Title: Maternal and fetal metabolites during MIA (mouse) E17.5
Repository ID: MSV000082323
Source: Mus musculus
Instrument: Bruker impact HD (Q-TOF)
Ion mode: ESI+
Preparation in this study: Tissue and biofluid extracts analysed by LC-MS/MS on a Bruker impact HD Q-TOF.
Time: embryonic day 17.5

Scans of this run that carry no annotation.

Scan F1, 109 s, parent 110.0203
strong (>30%): 87.0048 96.0111
medium (5-30%): 78.0008 79.0027 86.0066 90.0075 95.0145 97.0100 99.0146 105.0175 108.0195 110.0207
weak (<5%): 100.0323

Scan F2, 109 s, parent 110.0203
strong (>30%): 87.0045 96.0092
medium (5-30%): 76.9917 77.9995 88.9561 90.9466 97.9963 98.0132 99.0142 99.9479 104.0150 108.0237

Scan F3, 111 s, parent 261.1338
strong (>30%): 261.1353
medium (5-30%): 84.0495 86.0968 98.9782 132.1036 134.9947 150.0555 150.9714 158.0095 159.0769 166.9839 177.0105 194.9496 195.0176 198.1105 201.0991 224.0869 235.1125 237.0278 237.0609 244.0206
weak (<5%): 197.0229 223.0531 245.0222

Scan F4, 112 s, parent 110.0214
strong (>30%): 87.0043 96.0106 99.0134
medium (5-30%): 77.9990 86.0070 91.0544 95.9933 107.0233 110.0224

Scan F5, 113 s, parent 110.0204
strong (>30%): 87.0046 96.0107
medium (5-30%): 77.0029 77.9993 88.0238 95.0130 96.0517 97.0132 98.0130 99.0155 99.9481

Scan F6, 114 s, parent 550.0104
strong (>30%): 526.9950
medium (5-30%): 115.9628 133.9689 136.0788 141.0632 226.1420 251.0975 317.9423 326.1389 345.0278 385.3672 425.0607 472.2297 482.2545 487.1903 492.9187 510.6600 517.9925 518.7598 526.4963 526.7361 526.9132 527.4932 528.0006 538.4864 538.5255 547.2905 548.2472

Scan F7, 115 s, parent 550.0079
strong (>30%): 115.9586 133.9713 526.9903
medium (5-30%): 84.0853 129.1028 143.0778 173.0931 187.1241 268.1361 355.1870 373.7145 406.1791 421.0239 428.1191 430.9500 472.9567 480.1323 491.1378 502.1832 505.6744 514.7505 525.9936 526.4987 526.8083 527.4855 535.6863 537.4947 548.2816

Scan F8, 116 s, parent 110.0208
strong (>30%): 87.0054 96.0109 99.0148
medium (5-30%): 77.0015 78.0000 86.0066 90.9492 97.0125 99.9503 101.9767 108.0206

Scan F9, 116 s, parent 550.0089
strong (>30%): 526.9996
medium (5-30%): 97.0359 115.9610 129.1008 133.9746 136.0674 147.0785 155.9809 193.0950 205.0964 244.1167 361.9614 379.4650 442.0966 470.9852 491.0185 499.9340 508.6516 521.2699 526.5113 527.4951 528.5279 531.5050 538.4997 540.5209 542.1558 547.2525 547.7908

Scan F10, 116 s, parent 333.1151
strong (>30%): 333.1160
medium (5-30%): 119.0503 132.0646 136.0649 156.0799 170.9731 190.8530 196.8934 197.1330 197.9679 205.8875 210.9382 218.0848 227.0741 227.1265 231.1514 244.9524 262.8608 267.0331 267.8839 275.1123 282.0188 309.9606 311.9808 312.0616 326.8513 330.8436
weak (<5%): 314.6652

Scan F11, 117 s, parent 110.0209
strong (>30%): 87.0048 96.0111 99.0119 105.0148
medium (5-30%): 77.0028

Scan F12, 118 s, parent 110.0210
strong (>30%): 87.0053 96.0103 99.0133
medium (5-30%): 77.9987 87.0661 95.0137 97.0109
